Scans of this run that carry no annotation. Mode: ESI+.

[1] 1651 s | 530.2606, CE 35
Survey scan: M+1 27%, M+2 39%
  185.1371=3
  187.2135=14
  191.2092=2
  211.2513=4
  229.1436=4
  245.1568=11
  247.2066=100
  248.9809=3
  264.0740=6
  265.1150=11
  284.0808=6
  289.0843=3
  337.0240=5
  349.8829=3
  401.1750=3
  441.2088=3
  444.0573=3
  477.0667=9
  484.3265=3
  486.4149=3
  494.3738=12
  495.1356=15
  498.2355=3
  510.2689=3
  512.0639=39
  512.9014=15
  520.9512=6
  521.7696=4

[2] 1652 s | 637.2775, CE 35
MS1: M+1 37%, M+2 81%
  398.1161=3
  468.2250=10
  469.2395=2
  470.1570=7
  471.1966=2
  472.2845=2
  474.2057=1
  480.2645=3
  482.2299=2
  498.2123=6
  499.1844=2
  500.2058=6
  501.2460=3
  589.2289=5
  590.2769=2
  591.2431=4
  592.2466=2
  607.1572=9
  608.2514=3
  609.2132=8
  610.1880=3
  615.2242=2
  617.1896=100
  618.2675=45
  619.2698=96
  620.3206=25
  626.4199=1
  627.4913=2

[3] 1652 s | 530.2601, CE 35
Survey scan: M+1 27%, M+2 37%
  173.0770=4
  185.1527=4
  229.2068=4
  245.1661=5
  247.1623=100
  262.9936=3
  263.9566=8
  265.0817=9
  283.9700=11
  367.4165=3
  383.3041=4
  401.4318=2
  419.2906=3
  424.3969=2
  476.8635=7
  483.8151=5
  485.0496=2
  492.3787=3
  494.6505=17
  498.0684=3
  505.0544=3
  507.3677=2
  510.3178=5
  511.7261=12
  512.4113=38
  513.2099=4
  521.0253=6
  522.0535=2

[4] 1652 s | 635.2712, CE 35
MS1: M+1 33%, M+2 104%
  398.2216=1
  468.1637=7
  472.2277=1
  480.2708=2
  498.1951=5
  589.2413=5
  607.2043=12
  615.2131=2
  617.1920=100

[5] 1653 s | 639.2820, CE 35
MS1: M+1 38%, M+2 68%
  398.1539=1
  470.2816=6
  471.2710=1
  472.2282=3
  476.2186=1
  482.0348=1
  484.3113=4
  501.2314=3
  502.1982=8
  591.1370=4
  592.3308=1
  593.4097=5
  610.2758=3
  611.3052=11
  618.1646=3
  619.2745=25
  620.4722=28
  621.2745=100
  629.5394=1

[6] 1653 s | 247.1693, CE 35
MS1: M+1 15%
  94.9964=5
  109.0826=5
  119.0759=8
  121.0711=2
  131.1421=3
  133.1674=12
  145.1425=5
  147.1947=8
  150.9951=3
  153.1904=4
  159.1268=9
  163.0631=9
  171.1666=4
  173.1102=17
  175.1257=9
  177.0952=11
  185.2025=39
  187.1499=100
  191.0892=21
  201.1603=23
  202.1139=2
  203.2443=3
  205.1237=13
  206.1404=2
  211.1817=54
  219.1179=6
  229.1429=71
  230.2310=3

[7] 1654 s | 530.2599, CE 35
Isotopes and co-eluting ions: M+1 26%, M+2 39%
  185.0989=3
  187.1549=7
  191.1496=3
  211.1668=6
  229.2077=2
  245.0621=2
  247.1254=100
  249.0599=2
  263.8996=6
  265.0253=2
  281.0474=3
  283.9141=7
  355.2750=2
  459.1383=2
  466.0204=2
  476.5322=2
  477.1888=7
  485.1577=3
  492.8918=3
  494.4201=7
  495.0634=7
  510.2622=6
  511.1203=10
  511.7370=4
  512.3889=11
  513.3610=6
  520.7208=3
  521.6675=2

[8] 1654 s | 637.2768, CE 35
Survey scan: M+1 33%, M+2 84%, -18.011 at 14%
  398.1801=1
  468.2003=2
  470.3420=5
  474.3303=1
  481.7638=1
  482.4313=2
  499.4083=1
  500.2817=5
  589.1756=2
  591.2814=4
  608.1727=2
  609.2733=13
  616.6757=2
  617.2990=11
  619.1595=100

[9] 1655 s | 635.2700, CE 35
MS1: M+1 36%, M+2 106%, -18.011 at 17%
  398.3024=1
  468.2094=7
  472.2338=2
  480.3775=3
  498.1279=5
  587.1870=1
  589.3608=7
  606.4670=3
  607.2179=13
  615.2050=2
  617.1790=100

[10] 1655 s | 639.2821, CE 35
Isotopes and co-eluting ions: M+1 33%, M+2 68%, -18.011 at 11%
  398.2963=1
  400.2471=1
  470.1487=5
  471.3999=1
  472.2991=3
  476.3596=1
  484.3765=4
  501.4318=3
  502.1921=8
  591.1902=4
  593.3626=4
  610.4556=3
  611.2543=14
  618.5815=3
  619.3121=23
  620.4982=16
  621.2421=100
  630.0869=2

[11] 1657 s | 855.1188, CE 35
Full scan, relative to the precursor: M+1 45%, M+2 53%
  337.1318=4
  365.1140=4
  395.2272=4
  403.1158=3
  419.1163=36
  420.3802=12
  421.1478=34
  422.1209=7
  423.1228=6
  437.1332=14
  438.1765=3
  445.0631=6
  553.0989=3
  571.0970=2
  637.0897=3
  703.2126=7
  704.2671=3
  795.2050=2
  809.1671=3
  810.4654=4
  811.2234=13
  812.2121=8
  813.1828=11
  827.1176=5
  835.5141=3
  837.0979=100
  838.1641=49
  839.1902=53

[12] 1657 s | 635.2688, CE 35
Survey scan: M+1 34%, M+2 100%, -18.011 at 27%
  398.2685=1
  468.2097=7
  472.4341=1
  480.2363=3
  498.1827=7
  587.2094=1
  588.5059=1
  589.3226=5
  599.2680=1
  607.1385=19
  615.1978=4
  617.1889=100

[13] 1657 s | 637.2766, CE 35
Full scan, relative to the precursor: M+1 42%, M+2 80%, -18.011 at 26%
  398.1819=1
  468.1998=3
  469.2495=1
  470.2756=6
  472.0969=1
  474.3085=2
  482.2816=3
  499.1453=1
  500.2864=7
  589.2365=2
  590.1968=1
  591.3216=5
  608.3232=5
  609.3013=17
  617.1492=16
  618.3877=21
  619.2534=100
  627.8154=1

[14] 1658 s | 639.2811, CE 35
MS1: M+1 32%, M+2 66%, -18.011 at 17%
  470.2847=6
  472.3295=4
  474.2646=2
  476.1417=2
  484.0580=5
  501.0615=2
  502.1774=14
  591.2545=5
  593.3546=4
  595.2731=1
  603.1111=2
  610.3378=3
  611.2162=20
  618.6468=7
  619.2601=25
  620.7117=31
  621.3169=100
  629.5641=3

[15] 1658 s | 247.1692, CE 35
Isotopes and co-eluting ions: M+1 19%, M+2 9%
  95.0897=3
  109.1131=2
  119.0973=9
  121.0084=1
  133.0729=14
  135.0464=1
  145.1781=4
  147.1332=4
  151.1431=2
  159.1656=6
  161.1162=2
  163.0791=2
  169.0986=3
  171.1351=3
  173.1252=22
  175.1890=13
  185.2065=39
  187.1685=100
  189.1755=2
  191.1941=18
  201.1609=14
  202.1917=1
  203.2057=2
  205.1008=6
  211.2530=77
  219.1704=4
  229.1765=79
  237.7572=1

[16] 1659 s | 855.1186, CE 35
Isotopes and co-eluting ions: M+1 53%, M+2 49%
  337.1761=4
  365.0908=4
  395.2384=4
  403.0327=4
  419.1236=33
  420.1409=9
  421.1720=35
  422.1492=7
  423.2245=7
  437.1396=13
  438.2303=3
  445.1664=6
  541.0352=2
  571.1544=3
  637.0921=2
  685.0855=2
  703.1736=5
  704.2915=3
  809.3157=3
  811.1636=13
  812.4330=6
  813.2128=7
  819.1586=3
  827.2003=3
  835.3710=2
  837.1121=100
  838.1983=46
  839.1612=42

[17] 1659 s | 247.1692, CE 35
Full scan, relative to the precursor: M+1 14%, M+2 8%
  95.0903=3
  119.1015=8
  135.1546=2
  145.1772=4
  147.0702=5
  149.0830=1
  151.1235=3
  153.1039=5
  159.0978=8
  161.1656=2
  169.1586=3
  171.1445=4
  175.0855=16
  177.0961=8
  185.1463=41
  187.1438=100
  191.0613=18
  201.2006=14
  203.2533=1
  205.1475=10
  211.1798=71
  219.2531=3
  227.1329=1
  229.1554=87
  237.9225=1

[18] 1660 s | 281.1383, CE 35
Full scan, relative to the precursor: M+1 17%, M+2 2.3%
  91.1259=2
  107.0713=9
  119.1514=4
  121.0692=6
  123.1131=2
  129.1565=2
  133.1463=10
  141.0961=2
  143.1457=8
  145.1109=12
  147.0585=5
  161.1700=74
  163.1647=3
  171.2071=35
  179.1720=4
  189.0744=100
  207.1132=15
  217.2332=2
  221.2281=3
  225.0979=2
  235.0844=11
  249.0880=5
  253.2666=2
  261.2190=2
  263.1611=89
  265.0829=57
  266.0482=6
  272.1486=2

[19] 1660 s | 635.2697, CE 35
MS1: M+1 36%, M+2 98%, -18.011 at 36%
  398.2619=1
  468.1724=7
  472.1726=3
  480.2855=4
  498.1997=17
  587.2238=1
  589.2537=6
  591.2847=1
  599.1635=2
  607.1066=15
  614.7609=1
  615.3730=4
  617.1813=100
  626.3460=1

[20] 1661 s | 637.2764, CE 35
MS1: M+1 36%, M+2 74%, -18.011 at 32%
  398.1945=1
  468.1978=2
  470.0696=6
  472.2477=2
  474.2173=2
  482.3483=4
  498.2192=1
  499.3350=2
  500.2261=19
  589.2569=2
  591.2662=5
  600.7796=1
  608.5047=3
  609.2786=13
  616.5585=2
  617.2755=13
  618.3383=8
  619.2969=100
  627.5988=2
  628.4225=1

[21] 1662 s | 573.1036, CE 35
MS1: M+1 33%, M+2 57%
  271.0662=1
  405.0903=3
  406.3074=1
  407.1732=3
  411.2066=1
  419.1188=2
  437.0779=100
  438.1108=22
  463.1397=1
  511.1275=2
  529.2858=1
  531.1535=2
  553.1611=2
  554.1608=2
  555.1756=4
  556.1255=1
  571.1736=3

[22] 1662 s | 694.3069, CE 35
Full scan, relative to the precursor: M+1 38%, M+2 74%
  225.1398=6
  239.9596=8
  266.1388=7
  281.1975=42
  299.2742=8
  323.2931=7
  341.3000=5
  410.3550=7
  428.1407=97
  445.5312=13
  446.2084=65
  529.3187=9
  546.2185=9
  546.9732=19
  553.2001=8
  557.1196=5
  571.0555=14
  588.3718=18
  589.2751=100
  608.2961=9
  631.9119=7
  649.7042=5
  650.3683=15
  657.8776=7
  674.5242=10
  675.3405=12
  676.1628=63
  684.7933=13

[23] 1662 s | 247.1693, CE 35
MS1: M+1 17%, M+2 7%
  81.0514=1
  109.0791=1
  119.0614=10
  131.1444=3
  133.0670=11
  145.1311=5
  147.1257=4
  149.1138=2
  151.1196=1
  153.1222=4
  159.1838=7
  166.9523=1
  169.1786=2
  173.0939=24
  175.1390=15
  177.0830=5
  183.2291=2
  185.1305=41
  187.1790=100
  189.0740=2
  191.0242=24
  201.2368=21
  203.1318=3
  205.1677=15
  211.1566=81
  219.1365=4
  229.1748=79
  230.2139=2

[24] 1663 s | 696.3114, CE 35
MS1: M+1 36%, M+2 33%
  266.1092=8
  281.1608=19
  343.2892=8
  428.2225=64
  429.7078=17
  430.4218=31
  446.2747=16
  447.3922=11
  448.1992=49
  457.3445=9
  531.2618=9
  548.5932=16
  549.3152=6
  555.2767=10
  573.1780=16
  589.1852=14
  590.4398=14
  591.1926=100
  610.3270=11
  651.2326=6
  652.2939=29
  660.4566=6
  668.5262=7
  675.4124=5
  676.2700=16
  677.4402=16
  678.2169=50
  686.8771=7

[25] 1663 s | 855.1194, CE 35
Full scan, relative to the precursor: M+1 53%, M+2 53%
  287.2211=2
  337.1879=2
  365.0677=3
  393.2294=2
  395.1304=3
  403.1945=2
  419.1369=26
  420.1533=7
  421.1243=21
  422.1822=5
  435.0880=2
  437.0931=10
  438.1692=2
  445.1287=5
  541.1708=2
  553.0554=1
  571.2332=2
  637.1848=3
  703.2028=4
  795.3132=2
  810.2468=2
  811.1685=11
  812.1541=5
  813.2086=4
  814.1736=2
  827.0919=4
  837.0462=100
  838.2095=40

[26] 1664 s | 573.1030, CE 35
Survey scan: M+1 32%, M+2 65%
  271.0506=1
  405.1364=3
  406.3140=1
  407.1865=2
  409.2133=1
  411.2377=1
  419.1526=2
  437.0947=100
  438.0900=21
  463.0911=1
  511.1040=1
  529.2924=1
  531.3120=2
  553.2148=2
  554.3494=3
  555.1702=3
  571.1790=2

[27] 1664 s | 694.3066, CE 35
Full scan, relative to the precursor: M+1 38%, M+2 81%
  225.1904=4
  265.9884=9
  281.2389=32
  299.1980=7
  323.2133=7
  340.1877=5
  341.1685=5
  410.3036=8
  428.2213=79
  446.2735=47
  529.1214=9
  531.3023=7
  545.9249=11
  547.1433=16
  570.3593=5
  571.2213=12
  589.1807=100
  632.2256=7
  648.3471=5
  650.1867=20
  654.1252=4
  658.3052=7
  662.3736=5
  666.4644=7
  674.2811=6
  675.4093=18
  676.3229=47
  684.9483=20

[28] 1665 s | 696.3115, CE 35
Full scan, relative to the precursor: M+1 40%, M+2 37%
  266.2154=7
  268.1321=7
  281.1552=9
  283.2639=9
  343.2598=5
  412.4280=5
  428.1779=38
  430.1812=100
  446.0787=4
  448.3161=33
  457.3390=4
  548.3901=6
  549.1678=7
  555.1078=5
  559.3810=6
  572.5856=4
  573.2812=7
  589.1293=11
  590.6215=15
  591.2612=52
  608.1879=4
  610.3292=12
  652.1635=38
  664.2822=4
  668.2691=6
  676.3147=5
  678.0696=47
  686.2654=5

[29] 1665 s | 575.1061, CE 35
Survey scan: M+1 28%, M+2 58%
  273.1678=2
  382.1253=4
  409.2800=6
  410.3030=1
  413.2098=1
  427.3774=1
  428.0464=11
  429.1664=2
  437.0793=100
  438.1119=25
  439.1381=98
  446.0474=26
  463.0593=1
  465.2126=1
  511.4057=1
  512.2047=1
  515.3685=1
  531.2867=3
  533.1155=5
  539.1951=1
  555.4476=1
  557.1931=35
  558.0792=4
  565.5093=1

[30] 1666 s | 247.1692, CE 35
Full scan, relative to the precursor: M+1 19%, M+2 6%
  95.0966=3
  114.9926=5
  119.1374=7
  123.0780=3
  131.0738=5
  145.1109=11
  147.1659=7
  151.0141=4
  153.1695=4
  159.1015=8
  160.8848=5
  169.1956=3
  171.2009=7
  173.1444=25
  177.1253=9
  185.1839=45
  187.1980=95
  191.1271=32
  199.1745=4
  201.2392=35
  203.1994=4
  205.0166=20
  206.0567=3
  211.2048=71
  218.1759=3
  219.2335=16
  229.1375=100
  230.1584=5

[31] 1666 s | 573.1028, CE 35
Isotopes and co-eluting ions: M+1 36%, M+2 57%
  271.1485=2
  273.1639=1
  405.1483=4
  406.0737=1
  407.1187=3
  409.2097=1
  410.1511=1
  411.1246=1
  419.1406=3
  420.2905=1
  421.1613=1
  437.1133=100
  438.0923=22
  445.1311=1
  463.2332=1
  511.1556=1
  513.1762=1
  529.2462=2
  531.2374=2
  532.2134=1
  537.3545=1
  553.2307=5
  554.2644=3
  555.2099=4
  556.2291=2
  571.1790=3

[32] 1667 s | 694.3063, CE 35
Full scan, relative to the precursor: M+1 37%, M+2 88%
  266.0729=8
  281.2354=21
  339.9174=5
  341.0710=10
  428.2900=81
  446.2049=59
  468.9679=5
  529.3272=6
  531.2447=5
  546.4826=14
  547.1905=6
  557.1699=7
  571.1801=15
  587.1870=7
  589.1182=100
  608.0627=14
  612.4026=5
  638.5877=10
  650.2357=25
  665.9565=6
  666.6076=5
  673.9162=12
  674.7021=14
  675.6790=23
  676.2982=81
  677.1843=14
  684.5443=12
  685.5036=9

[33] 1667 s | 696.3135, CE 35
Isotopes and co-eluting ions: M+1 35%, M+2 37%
  265.2048=2
  266.0376=1
  268.3246=4
  281.1420=2
  283.3089=5
  324.9352=3
  370.1917=3
  388.3364=3
  392.3049=3
  412.3136=6
  428.2576=5
  430.3682=100
  448.2320=15
  484.4471=2
  548.9659=2
  559.3464=8
  561.2930=2
  590.4507=2
  591.1628=11
  610.4042=12
  652.3095=22
  660.2757=2
  668.4203=6
  675.9618=4
  676.6774=3
  678.2034=27
  679.3197=1
  687.3769=3

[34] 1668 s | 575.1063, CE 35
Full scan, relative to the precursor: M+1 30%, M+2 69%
  273.0665=2
  275.0079=2
  309.3315=3
  382.1672=1
  409.0571=8
  410.0939=2
  411.1479=2
  412.2860=3
  413.2612=2
  423.1777=3
  428.1971=7
  437.1002=91
  438.2250=22
  439.1382=100
  446.0173=18
  449.1595=3
  511.5536=1
  515.1762=5
  529.6260=2
  530.4669=2
  531.2593=4
  533.1301=6
  538.3043=1
  539.0843=2
  556.5759=12
  557.3022=51
  558.1515=2
  565.8724=2

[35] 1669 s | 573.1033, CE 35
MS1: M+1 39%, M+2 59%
  271.1216=3
  273.1212=1
  405.0447=7
  406.1507=2
  407.1651=4
  409.0963=2
  410.1564=2
  411.2623=2
  419.1397=3
  420.2863=2
  421.2165=3
  437.1345=100
  438.0909=19
  445.1010=3
  447.1387=3
  509.0886=2
  511.1298=3
  513.2158=2
  528.2762=2
  529.2559=2
  530.3926=2
  531.1852=2
  538.3560=1
  553.1959=5
  554.1262=5
  555.1763=8
  556.2160=3
  571.1116=6

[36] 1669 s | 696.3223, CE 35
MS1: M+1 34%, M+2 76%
  265.2284=4
  267.9944=10
  283.2283=5
  307.3498=2
  325.3394=3
  370.3838=3
  374.3493=3
  388.3239=4
  412.2469=8
  428.2474=2
  430.2759=100
  448.1841=18
  531.2432=1
  547.4052=2
  549.0749=2
  559.1379=13
  567.3481=2
  591.2333=6
  610.2982=11
  650.1307=2
  652.2907=31
  668.3245=6
  676.2954=2
  677.5931=5
  678.2893=17
  679.0097=2
  686.6035=2
  687.4572=2

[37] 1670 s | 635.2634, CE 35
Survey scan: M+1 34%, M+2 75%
  396.2614=9
  398.2795=4
  468.1231=3
  472.1619=3
  474.2392=1
  480.1996=3
  498.2502=7
  589.3151=4
  607.2095=7
  615.1558=14
  616.5609=16
  617.2133=100
  626.3803=1

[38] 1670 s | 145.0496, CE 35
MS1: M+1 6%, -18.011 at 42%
  84.9817=2
  89.0913=2
  96.9666=2
  99.0180=23
  104.0095=3
  117.1316=2
  126.9946=100

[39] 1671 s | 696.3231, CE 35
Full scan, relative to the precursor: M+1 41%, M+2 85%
  268.1609=8
  283.0938=5
  325.3799=4
  370.3276=4
  374.3528=4
  412.2712=8
  428.2525=7
  430.2862=100
  431.3759=25
  446.3646=5
  447.5198=4
  448.3074=15
  449.2245=4
  559.3077=10
  560.3065=3
  590.2878=4
  591.2558=5
  610.2941=12
  611.2954=4
  650.4385=5
  652.2111=25
  653.3239=10
  668.4731=5
  676.2453=14
  677.2487=11
  678.2823=23
  679.3203=10
  685.5756=6

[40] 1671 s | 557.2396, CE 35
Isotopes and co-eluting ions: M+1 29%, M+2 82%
  394.2568=16
  420.2131=100
  539.2009=3

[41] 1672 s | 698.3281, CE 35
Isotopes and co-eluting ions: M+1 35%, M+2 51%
  268.0634=14
  283.3188=8
  307.2851=5
  370.4008=8
  388.3138=3
  394.0851=5
  412.3253=6
  413.2230=5
  414.2217=6
  430.3029=100
  431.2776=30
  432.3586=94
  448.5072=4
  449.8362=13
  450.4749=16
  561.3163=15
  575.1714=3
  576.2049=3
  577.3471=4
  611.6901=5
  612.3278=20
  653.3078=14
  654.4072=51
  670.3946=6
  678.2037=9
  679.4418=8
  680.2844=30
  688.8961=6

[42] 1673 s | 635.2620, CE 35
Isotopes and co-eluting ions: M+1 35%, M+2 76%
  396.2977=8
  398.2544=4
  466.0447=1
  468.2570=4
  472.2155=3
  480.1733=2
  498.1765=10
  589.2347=4
  591.3738=1
  599.2394=1
  607.2042=5
  615.1605=17
  616.5668=18
  617.2154=100
  625.9225=2

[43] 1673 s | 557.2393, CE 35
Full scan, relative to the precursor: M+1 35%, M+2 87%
  394.2368=14
  395.3083=4
  420.2195=100
  421.2037=23
  537.3145=2
  538.3555=3
  539.2300=3
  540.1848=1

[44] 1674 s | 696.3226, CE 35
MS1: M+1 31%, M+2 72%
  265.2714=3
  268.2114=9
  269.2426=2
  283.2924=7
  307.3481=2
  325.2126=5
  370.3759=3
  374.2623=5
  388.3856=3
  392.1270=2
  412.1456=7
  428.3260=2
  430.2939=100
  448.2072=17
  530.4869=2
  531.4199=4
  534.1790=2
  549.0395=2
  559.2246=7
  591.0714=3
  610.4225=11
  652.2353=24
  660.0822=3
  668.3275=5
  676.2436=2
  677.5117=3
  678.3590=21
  686.9212=6

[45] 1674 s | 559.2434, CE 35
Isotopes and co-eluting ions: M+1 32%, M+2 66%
  394.2181=6
  396.2695=10
  420.1562=3
  422.1835=100
  540.7226=1
  541.4435=2

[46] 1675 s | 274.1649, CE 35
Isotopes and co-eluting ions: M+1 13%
  84.0222=2
  98.8846=1
  102.1063=3
  114.0902=2
  126.8520=10
  130.0927=29
  147.9990=100
  196.1256=2
  255.9475=12
  257.0717=2

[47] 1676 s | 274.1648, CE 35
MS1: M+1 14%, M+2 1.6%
  83.9858=3
  98.9759=1
  102.0854=3
  114.1146=3
  115.0761=1
  126.8824=8
  130.0316=31
  131.0686=2
  148.0201=100
  149.1752=6
  255.3168=4
  256.0720=9
  257.1296=3

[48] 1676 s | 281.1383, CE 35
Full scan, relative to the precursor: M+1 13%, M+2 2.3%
  91.0453=2
  95.1226=2
  105.0360=6
  107.0304=10
  119.0135=3
  121.1428=4
  129.0169=3
  133.1547=9
  143.1530=8
  145.1470=9
  147.1599=5
  161.1083=76
  163.1801=2
  165.1056=2
  166.1510=2
  171.1090=31
  179.1344=4
  189.0810=100
  207.1315=15
  221.2625=1
  225.1212=1
  235.0754=9
  239.1171=1
  249.0558=3
  253.2495=2
  263.1669=81
  265.0536=41
  266.1041=4

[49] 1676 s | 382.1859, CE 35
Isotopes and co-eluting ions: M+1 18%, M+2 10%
  130.1108=2
  148.1459=3
  217.1350=40
  235.0952=16
  253.1512=2
  318.1014=2
  336.1588=11
  338.1418=2
  346.2027=6
  354.2609=1
  364.0771=100
  373.4411=1

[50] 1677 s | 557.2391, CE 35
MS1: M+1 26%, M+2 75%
  394.2825=16
  420.1780=100
  539.1015=4

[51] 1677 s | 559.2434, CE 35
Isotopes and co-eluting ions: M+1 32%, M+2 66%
  394.2343=6
  395.8149=3
  396.4330=7
  420.2286=3
  422.1879=100
  540.7885=1
  541.4118=3
  549.6190=1

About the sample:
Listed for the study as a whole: Physcomitrium patens, blank sample
Mass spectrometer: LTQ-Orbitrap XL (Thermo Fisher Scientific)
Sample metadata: treatment: 18O treatment; organism: Physcomitrium patens; tissue: gametophore
Data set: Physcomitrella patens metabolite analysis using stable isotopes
